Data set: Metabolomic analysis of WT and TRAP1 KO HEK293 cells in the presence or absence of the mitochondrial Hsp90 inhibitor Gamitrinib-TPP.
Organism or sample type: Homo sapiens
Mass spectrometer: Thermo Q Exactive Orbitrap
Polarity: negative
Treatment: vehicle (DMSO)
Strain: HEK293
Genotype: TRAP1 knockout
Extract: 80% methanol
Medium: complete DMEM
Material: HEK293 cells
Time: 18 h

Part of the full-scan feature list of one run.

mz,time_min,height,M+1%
89.025,0.49,2.0e6,-
141.017,0.51,4.7e6,-
89.025,0.66,1.9e6,-
141.017,0.69,5.2e6,-
232.925,0.69,4.3e5,-
127.015,0.75,6.6e5,-
127.015,0.89,6.7e5,-
141.017,0.91,5.1e6,-
101.061,1.00,5.6e5,-
89.025,1.06,2.0e6,-
101.024,1.11,6.2e5,-
141.017,1.15,5.4e6,-
232.925,1.15,4.1e5,-
89.025,1.46,1.9e6,-
141.017,1.49,5.8e6,-
166.994,1.53,1.0e6,-
141.017,1.69,5.9e6,-
89.024,1.95,2.0e6,-
92.026,2.00,8.9e5,-
97.041,2.00,7.2e5,-
417.322,2.04,1.4e7,24
265.148,2.04,1.2e6,13
393.278,2.04,1.0e6,24
403.307,2.04,5.6e5,26
389.291,2.06,6.7e6,23
365.247,2.06,3.7e5,23
473.218,2.08,1.6e6,31
283.264,2.10,5.2e6,21
141.017,2.12,6.2e6,-
281.249,2.12,9.2e5,18
127.015,2.12,7.5e5,-
166.994,2.14,1.1e6,-
255.233,2.16,8.0e6,17
253.218,2.18,4.1e5,17
227.202,2.24,6.1e5,15
89.024,2.26,2.0e6,-
257.176,2.29,1.4e6,15
233.046,2.29,6.4e5,5
199.170,2.33,7.7e5,14
171.139,2.48,1.1e6,9
141.017,2.62,6.5e6,-
157.123,2.62,1.1e6,9
89.024,2.64,1.9e6,-
150.002,2.75,3.7e5,7
89.024,2.77,1.9e6,-
187.007,2.77,4.5e5,8
141.017,2.89,6.6e6,-
141.017,3.13,6.9e6,-
98.025,3.13,8.4e5,-
112.986,3.20,3.0e7,2
129.056,3.20,1.1e7,6
141.017,3.24,7.2e6,-
89.024,3.24,1.9e6,-
89.025,3.33,1.8e6,-
89.025,3.60,1.7e6,-
141.017,3.71,6.9e6,-
89.025,3.73,1.8e6,-
141.017,3.93,6.9e6,-
92.025,3.93,1.0e6,5
97.041,3.93,7.7e5,-
83.025,3.93,7.0e5,4
156.991,3.95,5.0e5,-
89.024,4.18,1.8e6,-
141.017,4.37,6.9e6,-
168.067,4.39,3.1e6,10
353.049,4.42,4.1e6,21
115.040,4.61,2.7e6,6
111.020,4.91,9.0e5,5
89.024,4.93,1.7e6,-
89.024,5.29,1.8e6,-
190.054,5.40,1.0e6,8
178.051,5.45,4.2e5,11
89.024,5.62,1.8e6,-
134.047,5.74,4.2e5,6
112.052,6.01,6.9e5,5
156.991,6.05,5.3e5,-
85.030,6.23,4.4e5,4
89.024,6.34,1.9e6,-
92.025,6.62,6.9e5,-
89.024,6.65,1.8e6,-
127.001,6.67,6.6e5,-
156.991,6.67,5.3e5,-
192.034,6.76,2.2e6,6
89.024,6.80,1.9e6,-
164.072,6.96,2.0e7,-
101.024,7.00,5.9e5,-
246.075,7.02,1.3e6,12
164.072,7.04,2.8e7,10
147.045,7.06,4.3e5,11
97.041,7.12,6.0e5,-
132.012,7.15,7.3e5,5
101.024,7.17,6.1e5,-
156.991,7.21,5.5e5,-
114.020,7.23,5.7e5,-
89.024,7.25,2.0e6,-
101.024,7.27,5.7e5,-
130.087,7.29,4.5e7,7
127.015,7.31,7.6e5,-
254.080,7.33,4.2e5,10
218.103,7.37,1.4e7,10
